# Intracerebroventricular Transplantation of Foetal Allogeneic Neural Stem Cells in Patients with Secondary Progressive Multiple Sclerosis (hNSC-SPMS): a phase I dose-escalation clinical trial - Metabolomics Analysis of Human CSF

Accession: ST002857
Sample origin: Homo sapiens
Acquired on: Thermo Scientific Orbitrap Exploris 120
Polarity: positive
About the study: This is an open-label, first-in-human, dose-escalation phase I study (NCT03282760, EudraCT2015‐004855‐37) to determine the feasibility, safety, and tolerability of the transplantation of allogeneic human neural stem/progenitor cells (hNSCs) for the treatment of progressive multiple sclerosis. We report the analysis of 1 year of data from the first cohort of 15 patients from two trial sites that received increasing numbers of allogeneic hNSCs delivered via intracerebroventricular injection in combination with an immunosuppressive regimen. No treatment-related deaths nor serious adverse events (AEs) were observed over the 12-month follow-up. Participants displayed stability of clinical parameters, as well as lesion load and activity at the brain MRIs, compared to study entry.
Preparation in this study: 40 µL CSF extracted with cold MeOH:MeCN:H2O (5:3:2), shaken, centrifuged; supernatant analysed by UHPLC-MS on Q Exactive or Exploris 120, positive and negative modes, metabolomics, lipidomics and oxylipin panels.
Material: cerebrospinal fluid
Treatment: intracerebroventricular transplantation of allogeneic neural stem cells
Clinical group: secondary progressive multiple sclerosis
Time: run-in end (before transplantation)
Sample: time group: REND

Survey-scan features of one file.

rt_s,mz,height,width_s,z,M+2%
153,113.0711,4.6e5,1,-,-
153,83.0605,4.0e5,1,-,-
153,618.1019,3.0e5,1,1,32
153,419.2770,2.6e5,1,1,-
153,463.3033,2.6e5,1,1,-
153,623.0571,2.3e5,1,-,-
153,691.0444,1.8e5,1,-,-
153,101.0711,1.2e5,1,-,-
153,329.1596,9.8e4,6,-,-
153,165.1135,8.2e4,4,-,-
153,713.0266,7.1e4,1,-,-
153,934.2041,6.6e4,6,-,-
153,427.2205,5.5e4,6,-,-
153,105.0425,4.5e4,6,-,-
154,375.2506,1.8e5,1,-,-
154,363.2507,1.5e5,1,1,-
154,100.0759,8.8e4,6,-,-
154,873.1594,4.7e4,1,-,-
154,762.1812,4.5e4,2,-,-
154,637.1091,1.7e5,2,1,-
154,539.0482,1.6e5,1,-,-
154,632.1540,1.2e5,1,-,-
154,429.3191,7.7e4,1,-,-
155,168.0550,6.7e5,2,-,-
155,832.5833,4.2e5,1,1,-
155,150.0444,3.3e5,2,-,-
155,876.5706,2.9e5,3,-,-
155,73.0466,2.8e5,2,-,-
155,270.9777,2.7e5,2,-,-
155,545.0687,2.3e5,1,-,-
155,282.0509,2.3e5,2,-,-
155,834.5975,2.1e5,2,-,-
155,788.6131,1.8e5,21,-,-
155,375.0951,1.6e5,2,-,-
155,249.0585,1.5e5,2,-,-
155,121.4030,1.3e5,1,-,-
155,283.0482,1.3e5,2,-,-
155,382.0446,1.2e5,2,-,-
155,242.0738,1.1e5,2,-,-
155,878.5844,8.5e4,3,-,-
155,300.0609,4.0e5,2,-,-
155,850.5550,3.6e5,2,-,-
155,543.0719,2.9e5,2,-,-
155,517.0500,1.7e5,1,-,-
155,324.0747,1.4e5,2,-,-
155,469.1388,1.0e5,1,-,-
155,67.0416,9.1e4,3,-,-
155,484.1503,6.1e5,2,-,-
155,508.1891,4.4e5,2,-,-
155,713.1072,4.3e5,1,1,-
155,207.0327,3.5e5,2,-,-
155,177.0397,3.0e5,2,-,-
155,702.8636,3.0e5,3,-,-
155,264.0902,2.3e5,2,-,-
155,191.0709,2.2e5,2,-,-
155,207.0289,2.0e5,2,-,-
155,225.0430,1.8e5,2,-,-
155,147.0642,1.5e5,2,-,-
155,207.0868,1.4e5,2,-,-
155,79.0291,1.4e5,2,-,-
155,174.0401,1.4e5,2,-,-
155,855.2295,1.2e5,3,-,-
155,838.8385,1.2e5,2,-,-
155,519.1389,1.2e5,2,-,-
155,879.1669,1.1e5,2,-,-
155,818.6042,8.9e4,3,-,-
155,305.1569,7.1e4,3,-,-
156,327.2506,7.1e5,1,-,-
156,301.0587,2.3e5,2,-,-
156,338.1091,2.0e5,2,-,-
156,796.0775,2.0e5,2,2,-
156,359.0283,2.0e5,2,-,-
156,323.0772,1.9e5,2,-,-
156,770.8514,1.5e5,3,-,-
156,147.0663,1.4e5,2,-,-
156,833.6505,1.1e5,2,-,-
156,301.0760,1.0e5,2,-,-
156,917.1528,4.5e5,1,1,70
156,931.2046,4.2e5,2,-,-
156,437.1939,3.0e5,2,-,-
156,932.2059,4.5e5,2,1,40
156,303.2530,3.0e5,1,-,-
156,632.1539,2.9e5,1,-,-
156,285.2425,2.5e5,1,-,-
156,854.2292,2.4e5,4,-,-
156,311.1265,4.8e5,2,-,-
156,379.1138,1.7e5,1,-,-
156,711.1652,1.3e5,2,1,-
156,693.4762,1.0e5,2,-,-
156,926.2489,7.9e4,3,1,76
156,431.0678,7.1e4,1,-,-
156,395.2770,5.8e4,2,-,-
157,270.2792,6.3e5,1,-,-
157,561.1110,3.7e5,2,1,27
157,704.2116,3.1e5,5,1,-
157,688.5214,8.6e4,1,-,-
157,311.2193,1.2e5,1,-,-
157,110.0202,5.3e5,7,-,-
157,545.0797,3.0e5,1,1,26
157,649.4506,1.6e5,2,1,-
157,538.1816,1.2e5,2,1,-
157,540.1241,1.2e5,1,1,-
157,199.1692,1.1e5,1,-,-
157,100.1123,8.5e4,9,-,-
157,523.0977,6.8e4,2,-,-
157,723.1437,6.3e4,4,-,-
157,293.2087,5.9e4,4,-,-
157,679.4185,3.6e5,1,1,-
157,783.1672,3.0e5,2,1,49
157,651.1038,1.8e5,1,-,-
157,447.1011,1.8e5,2,-,-
157,644.4945,1.5e5,2,1,-
157,657.1121,1.4e5,1,-,-
157,521.1184,1.3e5,2,1,31
157,556.1557,1.1e5,2,1,-
157,225.0429,1.1e5,1,-,-
157,706.1726,1.0e5,1,-,-
157,606.4275,9.0e4,2,-,-
157,165.1135,7.3e4,1,-,-
157,779.2124,6.8e4,1,1,-
157,543.1366,5.2e4,2,-,-
157,271.2268,4.9e4,3,-,-
157,337.0752,4.5e4,4,-,-
158,355.0700,6.7e5,2,1,-
158,613.1480,5.3e5,1,1,33
158,711.1283,4.7e5,1,1,35
158,105.9537,3.7e5,3,-,-
158,600.4687,2.4e5,2,1,-
158,373.0808,2.1e5,1,-,-
158,658.2059,1.5e5,1,-,-
158,593.1583,1.1e5,2,-,-
158,745.1543,9.4e4,5,-,-
158,778.2119,8.4e4,2,-,-
158,915.1962,8.4e4,4,-,-
158,572.1505,7.7e4,2,-,-
158,184.9855,6.8e4,12,-,-
158,629.0989,6.7e4,4,-,-
158,112.0181,6.6e4,2,-,-
158,556.1731,5.7e4,2,-,-
158,777.2337,4.5e4,4,-,-
158,611.3078,9.6e4,1,-,-
158,649.1248,9.0e4,2,1,-
158,611.1685,8.9e4,2,-,-
158,656.2268,6.8e4,1,-,-
158,837.1220,6.5e4,5,-,-
158,706.2102,6.0e4,4,-,-
158,561.3976,6.7e5,2,1,6
158,556.4422,4.1e5,2,-,-
158,605.4240,3.4e5,2,-,-
158,423.3084,2.3e5,3,-,-
158,554.1763,1.6e5,5,-,-
158,835.1239,1.3e5,5,-,-
158,561.1283,1.0e5,8,-,-
158,762.1807,9.9e4,5,1,54
158,579.1055,5.3e4,3,-,-
158,131.9619,4.6e4,4,-,-
158,637.1095,3.9e5,1,1,32
158,727.2755,3.8e5,1,1,-
158,713.1073,3.3e5,1,1,-
158,632.1537,2.2e5,1,-,-
158,682.3640,1.8e5,1,-,-
158,567.2815,1.4e5,1,-,-
158,795.2630,9.2e4,1,-,-
158,577.1058,6.9e4,2,-,-
158,863.2504,6.1e4,1,-,-
158,680.3481,4.5e4,1,-,-
159,700.3145,3.4e5,1,1,-
159,710.3950,7.8e4,1,-,-
159,746.1554,7.6e4,5,1,-
159,105.9537,4.0e5,5,-,-
159,523.2552,1.7e5,1,-,-
159,557.4457,1.5e5,2,-,-
159,767.1365,9.6e4,4,-,-
159,768.1368,8.0e4,4,1,-
159,512.4160,6.7e5,2,1,5
160,468.3897,6.7e5,2,1,-
160,613.1479,4.8e5,1,1,34
160,651.1039,2.9e5,1,1,32
160,657.1121,2.4e5,1,1,28
160,912.1976,2.0e5,5,1,66
160,658.2059,1.7e5,1,1,31
160,479.2289,1.3e5,1,-,-
160,836.1244,8.5e4,5,-,-
160,420.8851,9.6e4,16,-,-
160,229.1410,8.4e4,8,-,-
160,435.2025,9.8e4,1,-,-
160,154.9902,8.9e4,9,-,-
160,713.1073,4.7e5,1,1,41
160,548.3010,3.9e5,1,1,-
160,380.3372,2.5e5,2,1,-
160,708.1514,2.2e5,1,1,45
160,576.3326,8.6e4,1,-,-
160,488.8727,7.7e4,6,-,-
160,363.3106,7.1e4,2,-,-
161,545.0797,5.6e5,1,1,22
161,427.3031,4.6e5,1,1,-
161,424.3634,4.2e5,2,1,-
161,566.8889,3.4e5,33,-,-
161,531.2745,3.3e5,1,1,-
161,795.5749,2.1e5,2,-,-
